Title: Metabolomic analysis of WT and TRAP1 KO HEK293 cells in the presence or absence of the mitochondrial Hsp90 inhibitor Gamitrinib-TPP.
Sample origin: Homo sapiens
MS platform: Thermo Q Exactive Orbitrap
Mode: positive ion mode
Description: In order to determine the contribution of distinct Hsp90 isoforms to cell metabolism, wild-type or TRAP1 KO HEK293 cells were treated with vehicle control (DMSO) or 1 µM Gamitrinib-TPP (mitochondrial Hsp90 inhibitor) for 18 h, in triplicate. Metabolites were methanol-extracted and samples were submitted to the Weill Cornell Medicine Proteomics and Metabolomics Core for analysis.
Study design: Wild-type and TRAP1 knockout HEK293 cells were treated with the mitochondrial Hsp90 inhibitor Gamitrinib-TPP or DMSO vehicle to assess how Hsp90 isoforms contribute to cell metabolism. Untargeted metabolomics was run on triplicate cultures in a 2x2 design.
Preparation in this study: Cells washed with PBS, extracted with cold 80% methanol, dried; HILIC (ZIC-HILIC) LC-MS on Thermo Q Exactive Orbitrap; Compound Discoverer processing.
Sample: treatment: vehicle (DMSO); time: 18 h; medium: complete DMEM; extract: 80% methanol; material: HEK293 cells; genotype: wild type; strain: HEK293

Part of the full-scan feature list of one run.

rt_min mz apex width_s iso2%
17.46 154.123 2.0e4 381 -
17.46 115.075 1.8e4 328 -
17.48 360.033 1.7e5 16 7
17.48 276.071 3.5e4 14 -
17.48 687.110 2.9e4 10 -
17.48 212.055 2.9e4 14 -
17.48 464.004 2.6e4 13 -
17.48 258.061 2.0e4 14 -
17.48 581.974 2.0e4 16 -
17.51 388.022 9.1e4 17 -
17.51 339.103 3.8e4 13 -
17.51 194.045 3.3e4 16 -
17.64 180.159 7.8e4 432 -
17.70 246.922 4.5e4 143 -
17.70 108.057 1.8e4 125 -
17.75 259.961 1.9e4 147 -
17.77 88.076 1.7e5 489 -
17.77 90.091 7.6e4 392 -
17.77 159.113 3.6e4 428 -
17.77 380.894 2.1e4 142 -
17.83 298.903 3.6e4 147 -
17.83 236.899 3.1e4 150 -
17.86 220.925 1.7e5 240 -
17.86 427.932 2.4e4 138 -
17.90 456.857 2.4e4 91 -
17.92 242.907 4.2e4 151 -
18.01 320.218 4.0e4 63 -
18.03 109.076 2.3e4 293 -
18.08 313.934 1.9e4 139 -
18.10 324.899 2.4e4 87 -
18.17 432.888 4.8e4 135 -
18.17 402.875 2.8e4 89 -
18.19 164.136 3.1e4 421 -
18.19 414.877 2.7e4 85 -
18.19 228.064 2.4e4 111 -
18.21 239.027 2.2e4 134 -
18.28 107.070 1.9e4 315 -
18.34 234.077 8.6e4 244 -
18.36 287.948 2.1e4 90 -
18.36 377.925 2.0e4 92 -
18.39 331.944 2.9e4 138 -
18.41 428.037 2.1e4 21 -
18.45 370.982 3.4e4 126 -
18.45 222.005 3.1e4 146 -
18.47 278.903 4.5e4 91 -
18.47 250.051 1.8e4 74 -
18.50 135.102 4.7e4 328 -
18.50 355.944 2.1e4 141 -
18.52 106.972 1.9e4 218 -
18.54 352.971 3.3e4 87 -
18.54 424.858 2.7e4 90 -
18.54 352.937 1.8e4 83 -
18.56 304.899 2.1e4 92 -
18.61 346.982 7.1e4 98 -
18.63 162.034 4.6e4 143 -
18.67 103.131 2.2e4 298 -
18.67 335.945 1.9e4 87 -
18.72 393.298 4.6e4 242 -
18.72 261.121 3.8e4 90 -
18.74 152.128 2.3e4 201 -
18.74 447.925 1.8e4 77 -
18.76 222.001 6.3e4 155 -
18.78 322.910 1.1e5 92 -
18.78 311.945 2.3e4 94 -
18.78 532.847 1.8e4 96 -
18.78 334.961 1.8e4 134 -
18.80 321.914 3.9e4 85 -
18.80 121.086 2.6e4 240 -
18.80 78.956 2.0e4 130 -
18.83 374.903 4.6e4 82 -
18.85 204.922 2.0e4 142 -
18.87 400.887 4.4e4 89 -
18.87 339.971 4.3e4 89 -
18.89 476.852 2.7e4 87 -
18.89 274.994 2.1e4 91 -
18.89 390.348 2.0e4 381 -
18.91 240.011 7.4e4 142 -
18.91 89.071 4.5e4 433 -
18.91 206.028 4.0e4 146 -
18.91 246.933 2.9e4 87 -
18.91 468.854 2.3e4 83 -
18.91 226.988 1.9e4 81 -
18.94 236.113 6.7e4 389 -
18.94 198.001 6.1e4 138 -
18.94 453.880 2.9e4 79 -
18.94 652.842 2.0e4 79 -
18.96 204.045 7.0e4 130 -
18.96 293.989 6.4e4 120 -
18.96 258.022 3.9e4 109 -
18.96 247.004 3.8e4 139 -
18.96 320.884 2.2e4 138 -
18.96 281.968 2.0e4 128 -
18.96 234.918 1.9e4 50 -
19.67 136.062 2.7e4 6 -
19.69 124.087 1.2e5 6 -
19.74 130.050 2.5e4 7 -
19.83 158.013 2.9e4 8 -
19.85 114.073 7.1e4 5 -
19.85 247.094 4.1e4 30 -
19.85 101.096 3.5e4 5 -
19.85 146.165 2.5e4 10 -
19.85 183.062 2.2e4 17 -
19.85 199.039 1.7e4 18 -
19.87 98.071 1.4e5 6 -
19.87 114.091 1.2e5 7 -
19.87 140.002 4.1e4 8 -
19.87 126.016 3.6e4 8 -
19.87 85.076 3.2e4 7 -
19.87 71.086 2.7e4 6 -
19.87 74.096 2.7e4 6 -
19.87 137.082 2.4e4 7 -
19.90 104.034 7.0e4 7 -
19.90 81.045 5.3e4 5 -
19.97 83.060 1.2e5 8 -
19.99 114.073 2.6e5 7 -
19.99 101.096 1.6e5 8 -
19.99 157.011 1.8e4 18 -
20.06 124.083 2.7e4 11 -
20.15 168.050 8.1e4 38 -
20.15 157.022 3.8e4 30 -
20.17 87.080 2.4e5 26 -
20.17 118.050 2.2e5 32 -
20.17 104.034 1.8e5 29 -
20.17 140.032 9.1e4 32 -
20.17 103.050 8.9e4 30 -
20.17 126.016 8.5e4 30 -
20.17 172.072 5.4e4 36 -
20.17 149.056 5.0e4 32 -
20.17 145.061 4.9e4 33 -
20.17 150.040 4.1e4 33 -
20.17 160.072 3.8e4 29 -
20.17 156.027 3.6e4 26 -
20.17 124.083 3.2e4 8 -
20.17 158.056 3.2e4 26 -
20.17 161.056 3.1e4 33 -
20.17 91.057 2.8e4 25 -
20.17 172.022 2.7e4 30 -
20.17 73.065 2.7e4 26 -
20.17 141.027 2.6e4 25 -
20.17 135.040 2.4e4 15 -
20.17 188.067 2.3e4 25 -
20.17 191.066 2.0e4 26 -
20.17 119.045 2.0e4 33 -
20.17 187.071 2.0e4 29 -
20.17 157.072 1.9e4 37 -
20.17 173.056 1.9e4 32 -
20.17 105.066 1.8e4 47 -
20.17 143.045 1.8e4 19 -
20.17 190.082 1.8e4 30 -
20.17 92.034 1.8e4 43 -
20.22 100.063 1.2e5 28 -
20.22 151.024 8.9e4 38 -
20.22 173.006 6.3e4 41 -
20.22 299.062 4.0e4 30 -
20.24 123.079 2.6e5 25 21
20.24 133.061 1.9e5 27 -
20.24 161.082 1.8e5 22 -
20.24 90.073 1.3e5 26 -
20.24 71.086 1.1e5 27 -
20.24 112.112 7.2e4 26 -
20.24 143.082 7.0e4 27 -
20.24 115.112 6.5e4 25 -
20.24 298.081 6.1e4 26 -
20.24 130.061 5.6e4 29 -
20.24 82.053 5.0e4 25 -
20.24 224.063 4.6e4 26 -
20.24 144.077 4.6e4 30 -
20.24 299.079 4.3e4 30 -
20.24 73.047 4.1e4 26 -
20.24 141.077 3.3e4 38 -
20.24 186.087 3.2e4 26 -
20.24 115.073 3.2e4 28 -
20.24 103.075 2.4e4 27 -
20.24 198.087 2.2e4 29 -
20.24 194.129 2.2e4 29 -
20.24 160.061 2.2e4 63 -
20.24 146.056 2.0e4 29 -
20.24 146.092 1.9e4 34 -
20.24 176.055 1.8e4 34 -
20.24 188.103 1.7e4 40 -
20.24 202.082 1.7e4 32 -
20.26 98.096 1.5e5 27 -
20.26 99.079 1.2e5 26 -
20.26 126.066 9.3e4 29 -
20.26 99.075 5.7e4 26 -
20.26 161.092 5.5e4 26 -
20.26 98.048 5.2e4 23 -
20.26 175.071 4.4e4 26 -
20.26 155.093 4.3e4 36 -
20.26 107.060 4.2e4 25 -
20.26 97.064 3.7e4 25 -
20.26 127.050 3.6e4 32 -
20.26 155.043 2.3e4 33 -
20.26 199.083 1.7e4 32 -
20.29 87.092 2.0e5 25 -
20.29 85.040 7.2e4 29 -
20.29 83.086 2.9e4 27 -
20.31 91.050 5.7e4 27 -
20.31 118.061 2.6e4 27 -
20.31 184.108 1.9e4 27 -
